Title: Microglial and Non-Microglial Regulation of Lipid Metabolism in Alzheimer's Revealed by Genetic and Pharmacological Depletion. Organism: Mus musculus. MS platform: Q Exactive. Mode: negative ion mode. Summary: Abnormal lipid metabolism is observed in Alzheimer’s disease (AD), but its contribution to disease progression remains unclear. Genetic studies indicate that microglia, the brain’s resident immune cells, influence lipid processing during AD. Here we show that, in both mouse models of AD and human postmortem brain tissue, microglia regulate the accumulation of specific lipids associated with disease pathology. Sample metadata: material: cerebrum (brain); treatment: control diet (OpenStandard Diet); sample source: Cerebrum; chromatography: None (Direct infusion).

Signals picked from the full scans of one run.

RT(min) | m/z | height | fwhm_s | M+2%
3.62 | 681.355 | 2.7e4 | 4 | -
3.63 | 892.642 | 2.9e4 | 12 | -
3.63 | 880.507 | 2.9e4 | 11 | -
3.63 | 789.525 | 2.8e4 | 14 | -
3.63 | 966.849 | 2.7e4 | 3 | -
3.63 | 593.448 | 2.5e4 | 6 | -
3.63 | 852.953 | 2.4e4 | 10 | -
3.64 | 762.999 | 2.8e4 | 5 | -
3.64 | 552.191 | 2.5e4 | 16 | -
3.64 | 692.958 | 2.4e4 | 3 | -
3.64 | 890.929 | 2.3e4 | 12 | -
3.65 | 759.534 | 2.9e4 | 4 | -
3.66 | 693.443 | 2.8e4 | 8 | -
3.68 | 653.306 | 2.4e4 | 7 | -
3.70 | 596.469 | 2.7e4 | 12 | -
3.70 | 837.944 | 2.5e4 | 10 | -
3.70 | 602.971 | 2.4e4 | 4 | -
3.71 | 673.551 | 2.8e4 | 6 | -
3.71 | 833.649 | 2.2e4 | 7 | -
3.72 | 599.526 | 2.8e4 | 6 | -
3.72 | 712.985 | 2.4e4 | 4 | -
3.72 | 726.959 | 2.4e4 | 4 | -
3.72 | 821.543 | 2.4e4 | 7 | -
3.72 | 695.462 | 2.3e4 | 4 | -
3.73 | 806.433 | 2.6e4 | 20 | -
3.73 | 893.534 | 2.6e4 | 7 | -
3.73 | 658.442 | 2.3e4 | 4 | -
3.73 | 582.281 | 2.3e4 | 6 | -
3.73 | 834.569 | 2.2e4 | 5 | -
3.74 | 771.530 | 2.5e4 | 8 | -
3.76 | 818.951 | 2.6e4 | 4 | -
3.76 | 759.534 | 2.4e4 | 2 | -
3.76 | 617.945 | 2.4e4 | 3 | -
3.77 | 845.563 | 2.8e4 | 11 | -
3.79 | 820.560 | 2.6e4 | 3 | -
3.79 | 677.791 | 2.2e4 | 5 | -
3.79 | 785.488 | 2.9e4 | 4 | -
3.79 | 876.428 | 2.7e4 | 7 | -
3.79 | 689.386 | 2.5e4 | 5 | -
3.80 | 584.354 | 2.9e4 | 10 | -
